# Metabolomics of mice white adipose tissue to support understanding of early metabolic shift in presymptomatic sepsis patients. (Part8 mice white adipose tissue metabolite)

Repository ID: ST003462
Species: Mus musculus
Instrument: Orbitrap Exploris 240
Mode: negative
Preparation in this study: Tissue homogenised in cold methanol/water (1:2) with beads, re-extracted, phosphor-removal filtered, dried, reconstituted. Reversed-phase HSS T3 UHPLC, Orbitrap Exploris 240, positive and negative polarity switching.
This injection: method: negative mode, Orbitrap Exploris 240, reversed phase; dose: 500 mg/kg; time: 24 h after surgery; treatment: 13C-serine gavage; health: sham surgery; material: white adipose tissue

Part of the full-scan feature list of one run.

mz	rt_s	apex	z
102.949	3	3.6e5	-
211.918	4	7.0e5	1
177.957	4	6.6e5	1
221.947	5	1.4e6	-
167.928	5	4.1e5	-
145.931	5	2.3e6	-
102.949	5	6.0e5	-
132.868	6	8.6e5	-
180.900	6	3.8e5	-
190.928	7	1.3e6	1
231.932	7	6.0e5	-
187.942	7	4.7e5	-
656.715	7	2.3e5	1
348.859	7	2.2e5	-
304.869	7	2.1e5	-
136.910	7	1.9e5	-
146.939	8	1.9e6	-
152.979	8	2.6e5	-
102.949	10	6.6e5	-
98.907	10	3.5e5	-
132.868	16	1.8e6	-
134.865	16	1.7e6	-
155.874	16	7.7e5	-
136.863	16	5.6e5	-
157.872	16	5.1e5	-
232.764	16	2.6e5	-
198.936	20	9.8e5	-
170.941	25	2.9e5	-
135.902	31	1.9e6	-
125.873	31	1.5e6	-
127.870	31	9.5e5	-
137.899	31	6.2e5	-
116.928	31	2.0e5	-
102.949	36	3.4e5	-
125.873	40	1.6e6	-
116.928	40	2.0e5	-
129.936	42	4.6e5	1
102.949	45	3.2e5	-
68.996	45	2.6e5	-
100.934	47	4.2e5	-
129.936	47	3.6e5	-
123.902	47	1.9e5	-
225.897	48	2.4e6	1
125.873	48	1.7e6	-
137.899	48	6.4e5	-
197.902	48	6.4e5	1
219.863	48	2.2e5	-
215.868	51	2.0e6	1
127.870	51	1.0e6	1
227.894	51	7.7e5	1
207.837	51	6.3e5	1
205.840	51	6.1e5	-
163.847	51	2.6e5	-
161.850	51	2.5e5	-
187.874	51	2.3e5	-
162.839	56	1.9e5	-
68.996	56	2.9e5	-
125.873	58	1.1e6	-
127.870	58	7.0e5	-
102.949	59	3.2e5	-
135.902	60	1.7e6	-
235.926	61	2.4e6	1
163.941	61	2.9e5	-
174.956	61	9.2e6	1
158.978	61	2.1e6	1
146.961	61	1.9e6	1
288.936	61	1.0e6	1
207.931	61	9.7e5	1
130.984	61	9.2e5	1
304.914	61	7.5e5	-
272.959	61	6.0e5	1
320.886	61	3.4e5	1
418.894	61	3.0e5	1
434.870	61	2.7e5	1
114.989	61	2.5e5	-
178.949	61	2.2e5	-
179.936	61	2.0e5	-
136.872	62	2.1e5	-
178.880	65	5.9e5	-
121.913	65	3.7e5	-
326.903	65	2.0e5	-
112.986	65	1.9e7	1
248.960	65	5.8e6	-
96.970	65	5.7e6	-
180.973	65	2.6e6	1
164.957	65	2.0e6	-
128.960	65	1.3e6	-
232.944	65	3.8e5	-
327.010	65	2.7e5	-
280.908	65	2.7e5	-
102.957	66	2.2e6	-
78.959	66	1.1e6	-
104.954	66	7.2e5	-
92.928	67	3.1e6	-
94.925	67	2.0e6	-
259.022	67	1.4e6	-
134.865	67	9.2e5	-
154.928	67	6.2e5	-
140.012	67	6.1e5	-
273.038	67	2.8e5	-
160.842	67	3.2e7	1
164.836	67	1.1e7	-
215.033	67	3.4e6	-
158.847	67	2.1e6	-
132.868	67	1.5e6	-
181.966	67	1.4e6	-
166.833	67	1.2e6	-
217.030	67	1.1e6	-
229.012	67	9.5e5	-
183.963	67	4.4e5	-
136.863	67	4.2e5	-
193.035	67	3.4e5	-
202.802	67	3.4e5	-
171.006	67	2.3e5	-
197.808	68	1.2e8	1
195.811	68	1.0e8	1
201.802	68	1.2e7	-
193.816	68	5.9e6	-
202.079	68	2.4e6	1
271.004	68	1.3e6	-
203.799	68	8.0e5	-
225.062	68	6.8e5	-
132.030	68	6.5e5	-
199.793	68	4.5e5	-
104.035	68	3.4e5	-
199.795	68	3.3e5	-
131.046	68	2.2e5	-
124.007	69	1.7e7	1
249.022	69	7.5e5	-
110.985	69	4.3e5	-
154.062	69	2.9e5	-
286.978	69	2.5e5	-
168.043	69	5.0e5	-
228.064	69	4.2e5	-
214.049	69	3.4e5	-
300.049	69	3.4e5	-
241.758	69	2.9e5	-
96.960	70	5.0e5	-
218.817	70	3.4e5	-
220.814	70	3.1e5	-
207.837	71	5.0e6	1
205.840	71	4.8e6	-
163.847	71	2.0e6	-
161.850	71	1.9e6	-
165.844	71	7.1e5	-
179.842	71	3.0e5	-
177.845	71	2.5e5	-
203.844	71	2.5e5	-
145.062	71	1.6e6	-
127.870	71	1.2e6	-
324.094	71	2.7e5	-
255.822	72	9.2e5	-
195.051	72	5.6e5	-
118.051	72	3.8e5	-
257.819	73	8.8e5	-
173.104	73	5.3e5	-
187.861	73	5.0e5	-
68.996	73	3.8e5	-
189.858	73	3.5e5	-
259.816	73	3.5e5	-
231.932	73	1.0e6	-
302.101	73	8.4e5	1
151.077	73	5.1e5	-
242.080	73	4.2e5	-
307.915	73	2.2e5	-
303.921	74	1.8e6	1
146.046	74	1.5e6	1
339.897	74	1.0e6	1
179.056	74	5.0e5	1
343.891	74	3.0e5	-
316.739	75	3.2e6	-
252.778	75	1.8e6	-
318.737	75	1.5e6	-
254.775	75	1.1e6	1
289.744	75	9.5e5	-
287.747	75	9.4e5	-
215.033	75	8.0e5	1
291.741	75	3.2e5	-
126.905	75	1.4e7	-
112.986	75	2.0e6	-
68.996	75	1.1e6	-
224.803	77	3.0e6	-
226.801	77	2.3e6	-
247.810	77	4.3e5	-
228.799	77	4.2e5	-
183.848	77	2.2e5	-
249.808	77	2.0e5	-
125.873	77	2.3e6	1
215.869	77	2.2e6	1
209.834	77	1.1e6	-
126.881	77	4.4e5	-
170.871	77	4.2e5	-
102.949	77	3.6e5	-
128.878	77	3.0e5	-
172.868	77	2.7e5	-
219.863	77	2.5e5	-
187.873	77	2.4e5	-
207.837	78	3.4e6	-
205.840	78	3.3e6	-
161.850	78	1.4e6	1
